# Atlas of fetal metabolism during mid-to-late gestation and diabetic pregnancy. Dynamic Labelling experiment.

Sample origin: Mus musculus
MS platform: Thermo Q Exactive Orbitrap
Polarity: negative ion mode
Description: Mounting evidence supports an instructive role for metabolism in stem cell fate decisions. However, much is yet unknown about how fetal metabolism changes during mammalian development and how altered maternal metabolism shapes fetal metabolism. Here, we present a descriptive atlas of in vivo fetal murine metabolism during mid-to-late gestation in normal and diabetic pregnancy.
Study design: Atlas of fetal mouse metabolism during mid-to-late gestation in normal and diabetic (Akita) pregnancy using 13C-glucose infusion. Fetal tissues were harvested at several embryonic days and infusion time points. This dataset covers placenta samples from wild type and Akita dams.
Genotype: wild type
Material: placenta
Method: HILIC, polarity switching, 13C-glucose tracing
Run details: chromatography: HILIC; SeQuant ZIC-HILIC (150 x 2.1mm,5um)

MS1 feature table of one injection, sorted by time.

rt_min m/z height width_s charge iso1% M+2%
22.90 205.0716 5.0e4 138 - - -
22.90 85.0028 5.0e4 56 - - -
22.90 401.3675 4.9e4 16 - - -
22.90 182.0556 4.6e4 62 - - -
22.90 168.0399 4.5e4 52 - - -
22.90 214.0720 4.5e4 72 - - -
22.90 177.0402 4.2e4 49 - - -
22.90 180.0399 3.7e4 52 - - -
22.90 137.0451 3.7e4 62 - - -
22.90 174.0657 3.7e4 173 - - -
22.90 87.0548 3.6e4 148 - - -
22.90 112.0024 3.4e4 95 - - -
22.90 190.0606 3.4e4 49 - - -
22.90 143.0446 3.2e4 108 - - -
22.90 151.0608 3.1e4 141 - - -
22.90 167.0446 3.1e4 88 - - -
22.90 141.0653 3.1e4 173 - - -
22.90 147.0296 3.1e4 52 - - -
22.90 159.0296 3.0e4 52 - - -
22.90 97.0028 2.9e4 102 - - -
22.90 232.0825 2.9e4 23 - - -
22.90 94.0031 2.9e4 52 - - -
22.90 194.0556 2.8e4 92 - - -
22.90 180.0762 2.8e4 82 - - -
22.90 140.0337 2.7e4 131 - - -
22.90 163.0497 2.4e4 62 - - -
22.90 640.7767 2.3e4 16 - - -
22.90 154.0493 2.3e4 148 - - -
22.90 165.0765 2.3e4 56 - - -
22.90 196.0712 2.3e4 56 - - -
22.90 138.0544 2.2e4 223 - - -
22.90 192.0399 2.1e4 69 - - -
22.90 207.0873 2.0e4 62 - - -
22.90 154.0242 2.0e4 52 - - -
22.90 76.0025 2.0e4 42 - - -
22.90 221.0666 1.9e4 121 - - -
22.90 165.0289 1.7e4 52 - - -
22.95 131.0348 1.4e5 164 - - -
22.95 121.0503 1.4e5 233 - - -
22.95 72.0076 1.3e5 118 - - -
22.95 291.1986 1.0e5 10 - - -
22.95 171.0659 9.9e4 144 - - -
22.95 134.9839 9.5e4 79 - - -
22.95 159.0660 9.5e4 151 - - -
22.95 82.0395 7.3e4 171 - - -
22.95 147.0660 6.8e4 220 - - -
22.95 144.0551 6.3e4 174 - - -
22.95 115.0497 6.0e4 141 - - -
22.95 108.0551 5.6e4 167 - - -
22.95 90.0082 4.9e4 30 - - -
22.95 216.0876 4.7e4 56 - - -
22.95 82.9730 4.7e4 23 - - -
22.95 277.1828 4.4e4 20 - - -
22.95 146.0707 4.3e4 285 - - -
22.95 118.0030 4.1e4 23 - - -
22.95 162.9513 4.0e4 71 - - -
22.95 198.0769 3.9e4 33 - - -
22.95 190.0719 3.6e4 134 - - -
22.95 186.0769 3.5e4 278 - - -
22.95 94.9756 3.4e4 36 - - -
22.95 122.9613 3.2e4 123 - - -
22.95 164.0812 3.1e4 33 - - -
22.95 127.0384 3.0e4 53 - - -
22.95 99.0436 2.9e4 473 - - -
22.95 228.9407 2.5e4 44 - - -
22.95 156.0550 2.3e4 30 - - -
22.95 417.8595 2.0e4 57 - - -
22.95 141.0541 1.9e4 171 - - -
22.95 155.0809 1.9e4 233 - - -
22.95 212.0920 1.8e4 200 - - -
23.01 77.9680 1.8e5 13 - - -
23.01 292.1905 1.7e5 13 - - -
23.01 473.2799 1.7e5 10 - - -
23.01 176.9401 1.6e5 16 - - -
23.01 156.9533 1.5e5 10 - - -
23.01 78.9653 1.2e5 13 - - -
23.01 232.9231 1.0e5 13 - - -
23.01 260.1278 9.5e4 13 - - -
23.01 272.0173 9.5e4 20 - - -
23.01 381.2010 9.1e4 13 - - -
23.01 173.9558 9.0e4 13 - - -
23.01 253.1432 7.6e4 13 - - -
23.01 79.9553 7.6e4 40 - - -
23.01 272.8820 7.1e4 10 - - -
23.01 174.9530 6.9e4 17 - - -
23.01 351.1905 6.0e4 13 - - -
23.01 297.2419 5.9e4 17 - - -
23.01 155.9451 5.9e4 13 - - -
23.01 100.0000 5.8e4 30 - - -
23.01 299.2577 5.5e4 13 - - -
23.01 234.1484 5.4e4 10 - - -
23.01 434.8524 5.2e4 26 - - -
23.01 156.9426 4.4e4 20 - - -
23.01 126.9033 4.2e4 57 - - -
23.01 250.0352 3.9e4 33 - - -
23.01 331.8919 3.7e4 20 - - -
23.01 168.0566 3.6e4 27 - - -
23.01 167.0520 3.6e4 50 - - -
23.01 166.0453 3.4e4 66 - - -
23.01 351.8879 3.2e4 26 - - -
23.01 474.8454 2.9e4 30 - - -
23.01 540.8166 2.8e4 40 - - -
23.01 646.7806 2.8e4 23 - - -
23.01 125.0591 1.8e4 130 - - -
23.01 109.0279 1.8e4 167 - - -
23.06 226.1796 1.8e5 13 - - -
23.06 170.1169 1.8e5 17 - - -
23.06 221.1532 1.6e5 13 - - -
23.06 220.1453 1.5e5 13 - - -
23.06 114.9346 1.3e5 20 - - -
23.06 200.9558 9.9e4 60 - - -
23.06 133.0642 9.8e4 17 - - -
23.06 234.9433 9.2e4 16 - - -
23.06 109.9403 8.7e4 20 - - -
23.06 207.1375 8.7e4 13 - - -
23.06 186.1119 7.9e4 10 - - -
23.06 235.1689 6.8e4 17 - - -
23.06 139.9365 6.4e4 13 - - -
23.06 116.9327 6.2e4 17 - - -
23.06 166.0455 4.0e4 68 - - -
23.06 216.9327 3.9e4 23 - - -
23.06 280.9410 2.6e4 57 - - -
23.12 235.1800 1.7e5 13 1 15 -
23.12 331.2657 1.6e5 17 - - -
23.12 254.2475 5.9e4 10 - - -
23.12 240.9484 5.9e4 63 - - -
23.12 236.1641 5.4e4 13 - - -
23.12 108.0201 3.9e4 20 - - -
23.12 280.2633 3.8e4 10 - - -
23.12 167.1172 1.5e4 13 - - -
23.17 266.9278 1.0e5 67 - - -
23.17 306.9201 5.2e4 67 - - -
23.17 332.8994 2.7e4 57 - - -
23.17 275.0893 2.6e4 13 - - -
23.23 163.1110 1.4e5 13 - - -
23.23 228.9422 2.8e4 62 - - -
23.23 183.0799 2.7e4 17 - - -
23.23 228.9212 2.1e4 34 - - -
23.23 412.8839 1.3e4 20 - - -
23.28 110.0707 1.4e4 27 - - -
23.28 153.0903 1.2e4 55 - - -
23.28 208.0963 1.1e4 13 - - -
23.34 224.0815 2.1e4 51 - - -
23.34 166.0163 1.5e4 59 - - -
23.34 754.0786 1.2e4 38 - - -
23.34 772.2411 1.2e4 31 - - -
23.34 183.0233 1.1e4 34 - - -
23.40 178.9324 1.1e4 31 - - -
23.40 248.9719 1.1e4 55 - - -
23.40 732.0878 9.6e3 24 - - -
23.46 152.0370 4.1e4 72 - - -
23.46 162.9527 1.6e4 24 - - -
23.46 767.4095 1.2e4 38 - - -
23.46 792.2369 1.2e4 24 - - -
23.51 789.3996 1.5e4 55 - - -
23.51 188.9464 1.4e4 41 - - -
23.63 739.2552 1.3e4 27 - - -
23.63 878.2051 9.2e3 38 - - -
23.68 240.1421 1.7e4 186 - - -
23.68 125.0955 9.5e3 52 - - -
23.68 187.1323 8.8e3 20 - - -
23.68 296.9177 7.9e3 17 - - -
23.74 108.0192 1.4e4 90 - - -
23.74 404.8700 1.1e4 69 - - -
23.74 137.0228 1.0e4 69 - - -
23.80 840.6960 1.2e4 80 - - -
23.86 620.7799 1.1e4 52 - - -
23.91 403.0279 2.3e4 48 - - -
23.91 838.0520 1.5e4 51 - - -
23.91 259.1053 9.8e3 41 - - -
23.91 313.1631 9.0e3 59 - - -
23.97 96.9585 1.8e4 103 - - -
23.97 405.0282 1.5e4 66 - - -
23.97 522.8032 1.2e4 166 - - -
23.97 735.8648 9.2e3 34 - - -
24.03 375.8673 1.4e4 107 - - -
24.09 180.0320 7.0e4 135 - - -
24.09 123.0183 1.4e4 93 - - -
24.09 193.0490 1.2e4 52 - - -
24.09 508.8335 1.2e4 41 - - -
24.09 150.0292 1.1e4 83 - - -
24.09 279.9276 1.1e4 58 - - -
24.09 281.1492 9.7e3 28 - - -
24.14 133.0503 3.4e4 86 - - -
24.14 122.0343 3.1e4 86 - - -
24.14 131.0349 2.4e4 87 - - -
24.14 147.0660 2.3e4 104 - - -
24.14 136.9897 1.9e4 131 - - -
24.14 144.0550 1.9e4 152 - - -
24.14 135.0660 1.8e4 176 - - -
24.14 133.0391 1.6e4 83 - - -
24.14 253.2160 1.5e4 142 - - -
24.14 189.0762 1.4e4 73 - - -
24.14 269.1019 1.4e4 186 - - -
24.14 186.0766 1.4e4 100 - - -
24.14 173.0812 1.3e4 52 - - -
24.14 127.0384 1.3e4 69 - - -
24.14 198.0765 1.2e4 59 - - -
24.20 228.9416 2.2e4 31 - - -
24.20 146.0707 1.9e4 179 - - -
24.20 690.2712 1.2e4 17 - - -
24.20 116.9192 1.0e4 62 - - -
24.20 139.0496 9.6e3 100 - - -
24.26 351.8882 1.4e4 149 - - -
24.32 408.8527 1.8e4 227 - - -
24.32 138.0656 1.4e4 142 - - -
24.32 355.8709 1.1e4 41 - - -
24.43 102.9882 1.2e4 41 - - -
24.43 98.9504 1.1e4 111 - - -
24.43 298.1547 1.0e4 42 - - -
24.49 113.0228 9.7e3 49 - - -
24.55 124.0057 3.0e4 200 - - -
24.55 305.9182 1.1e4 17 - - -
24.55 236.1233 8.8e3 28 - - -
24.61 111.0547 1.5e4 118 - - -
24.61 223.1074 1.4e4 145 - - -
24.61 149.0591 1.2e4 155 - - -
24.61 215.0911 1.1e4 111 - - -
24.61 562.7961 1.0e4 55 - - -
24.67 673.7621 1.2e4 49 - - -
24.67 946.6606 1.1e4 28 - - -
24.72 280.2632 1.1e4 83 - - -
24.72 208.0964 1.1e4 186 - - -
24.78 142.9222 1.2e4 125 - - -
24.78 187.1323 9.1e3 63 - - -
24.84 155.0890 1.2e4 121 - - -
24.84 116.0781 1.1e4 45 - - -
24.84 654.7875 1.0e4 24 - - -
24.84 417.8600 9.6e3 35 - - -
24.89 162.9515 2.6e4 35 - - -
24.89 227.1638 1.8e4 264 - - -
24.89 188.9464 1.6e4 62 - - -
24.89 693.7587 1.4e4 114 - - -
24.89 100.9243 1.2e4 128 - - -
24.89 801.8365 1.0e4 28 - - -
24.89 125.0956 9.5e3 35 - - -
24.89 184.1077 9.2e3 31 - - -
24.95 185.9697 1.0e4 28 - - -
24.95 223.1326 9.2e3 49 - - -
25.01 461.1576 1.2e4 176 - - -
25.07 210.1120 1.3e4 159 - - -
25.07 248.9720 1.3e4 70 - - -
25.07 327.1787 1.1e4 21 - - -
25.13 108.0200 1.4e4 97 - - -
25.13 183.1010 1.4e4 233 - - -
25.13 123.0183 1.2e4 38 - - -
25.13 789.7347 1.0e4 21 - - -
25.13 330.9982 9.8e3 28 - - -
25.13 281.1494 8.5e3 38 - - -
25.18 628.7674 1.3e4 148 - - -
25.18 792.7375 1.2e4 63 - - -
25.24 330.1696 1.3e4 169 - - -
25.30 82.9731 4.3e4 135 - - -
25.36 145.0496 2.0e4 93 - - -
25.36 227.0911 1.4e4 251 - - -
25.36 340.2017 1.1e4 52 - - -
25.36 840.6956 1.1e4 97 - - -
25.36 79.8632 1.0e4 66 - - -
25.42 845.2197 1.3e4 31 - - -
25.42 108.0199 1.2e4 17 - - -
25.42 125.0591 1.1e4 97 - - -
25.42 739.7556 1.0e4 59 - - -
25.47 155.0890 1.4e4 38 - - -
25.47 191.1061 1.4e4 125 - - -
25.47 280.2632 1.2e4 35 - - -
25.53 282.2507 1.4e4 166 - - -
25.53 141.0540 1.2e4 115 - - -
25.64 895.6977 1.6e4 49 - - -
25.64 156.9534 1.2e4 42 - - -
25.64 159.1010 1.1e4 59 - - -
25.71 313.1631 8.7e3 25 - - -
25.71 269.9572 8.5e3 24 - - -
25.76 640.7770 1.7e4 190 - - -
25.82 111.9358 1.1e4 35 - - -
25.88 79.8632 1.3e4 38 - - -
25.93 82.9731 5.7e4 45 - - -
25.93 129.0177 1.4e4 65 - - -
25.93 78.9653 1.2e4 75 - - -
25.93 184.1076 1.1e4 27 - - -
26.00 235.1801 1.3e4 24 - - -
26.00 833.2753 1.2e4 31 - - -
26.00 458.8245 1.2e4 80 - - -
26.00 852.7058 9.8e3 27 - - -
26.05 189.0761 1.6e4 62 - - -
26.10 173.1167 1.3e4 155 - - -
26.10 185.0439 1.2e4 27 - - -
26.10 165.9717 1.0e4 27 - - -
26.10 359.8691 1.0e4 31 - - -
26.16 334.9155 1.8e4 97 - - -
26.16 355.8711 1.3e4 82 - - -
26.22 162.9527 2.2e4 93 - - -
26.22 149.0591 1.3e4 55 - - -
26.22 295.4040 1.3e4 38 - - -
26.22 562.7960 1.2e4 79 - - -
26.22 211.1325 1.2e4 193 - - -
26.22 142.9222 1.2e4 38 - - -
26.22 292.1904 1.1e4 58 - - -
26.28 188.9285 3.4e4 51 - - -
26.28 140.9822 1.8e4 131 - - -
26.34 375.8672 1.4e4 86 - - -
26.34 224.0914 1.2e4 156 - - -
26.34 874.0422 1.0e4 37 - - -
26.34 181.0854 9.9e3 44 - - -
26.34 177.0766 9.4e3 44 - - -
26.34 321.9129 8.8e3 31 - - -
26.39 400.8935 1.9e4 27 - - -
26.39 91.6373 1.7e4 194 - - -
26.39 103.4113 1.5e4 117 - - -
26.39 79.8631 1.4e4 21 - - -
26.39 838.7201 1.3e4 71 - - -
26.39 735.8649 1.2e4 109 - - -
26.39 135.0547 8.7e3 30 - - -
26.51 125.0590 1.2e4 23 - - -
26.51 432.8793 1.0e4 20 - - -
26.56 228.9406 4.2e4 128 - - -
26.56 100.9243 1.3e4 44 - - -
26.56 185.9743 1.2e4 74 - - -
26.56 171.9549 1.1e4 58 - - -
26.56 248.9721 9.9e3 23 - - -
26.56 376.9050 9.3e3 44 - - -
26.62 838.3867 1.2e4 68 - - -
26.62 96.9911 1.2e4 17 - - -
26.67 458.8245 1.6e4 41 - - -
26.67 253.2161 1.5e4 68 - - -
26.67 280.2632 1.1e4 78 - - -
26.73 228.9422 5.0e4 120 - - -
26.73 162.9513 4.1e4 144 - - -
26.73 188.9286 3.6e4 51 - - -
26.73 79.9553 3.2e4 30 - - -
26.73 115.0496 1.1e4 37 - - -
26.73 866.7151 9.3e3 33 - - -
26.73 185.0439 8.6e3 23 - - -
26.78 91.6373 1.9e4 64 - - -
26.78 789.7340 1.4e4 105 - - -
26.78 116.9192 1.2e4 40 - - -
26.78 213.1479 1.1e4 13 - - -
26.84 158.9870 1.6e4 96 - - -
26.84 653.7894 1.4e4 140 - - -
26.84 540.8167 1.1e4 23 - - -
26.84 720.7621 9.9e3 41 - - -
26.90 156.9534 1.2e4 44 - - -
26.90 313.0131 1.1e4 24 - - -
26.90 182.9216 1.0e4 27 - - -
26.95 206.9584 1.5e4 31 - - -
26.95 345.8992 1.5e4 106 - - -
26.95 860.7101 1.3e4 24 - - -
26.95 330.1697 1.2e4 20 - - -
26.95 169.1217 1.2e4 88 - - -
26.95 896.0320 1.1e4 17 - - -
26.95 840.6952 1.1e4 27 - - -
27.01 334.9155 2.3e4 54 - - -
27.01 269.9571 1.4e4 58 - - -
27.01 637.2897 1.2e4 34 - - -
27.01 186.9705 1.2e4 44 - - -
27.07 628.7671 1.3e4 47 - - -
27.12 79.9553 3.2e4 24 - - -
27.12 895.6976 1.9e4 68 - - -
27.12 137.0227 1.1e4 31 - - -
27.12 138.0657 1.1e4 48 - - -
27.18 845.7198 1.3e4 37 - - -
27.18 167.9591 1.2e4 98 - - -
27.18 825.3893 1.2e4 61 - - -
27.18 240.1420 1.2e4 51 - - -
27.24 99.0434 1.8e4 34 - - -
27.24 205.0053 1.4e4 109 - - -
27.41 79.9553 3.1e4 24 - - -
27.47 228.9212 4.3e4 161 - - -
27.47 162.9514 4.2e4 34 - - -
27.47 228.9458 2.1e4 54 - - -
27.47 295.4039 1.5e4 61 - - -
27.47 213.1479 1.3e4 41 - - -
27.52 108.0551 1.5e4 27 - - -
27.52 282.2506 1.3e4 37 - - -
27.52 458.8247 1.2e4 17 - - -
27.58 79.8632 1.5e4 34 - - -
27.63 122.9613 3.7e4 175 - - -
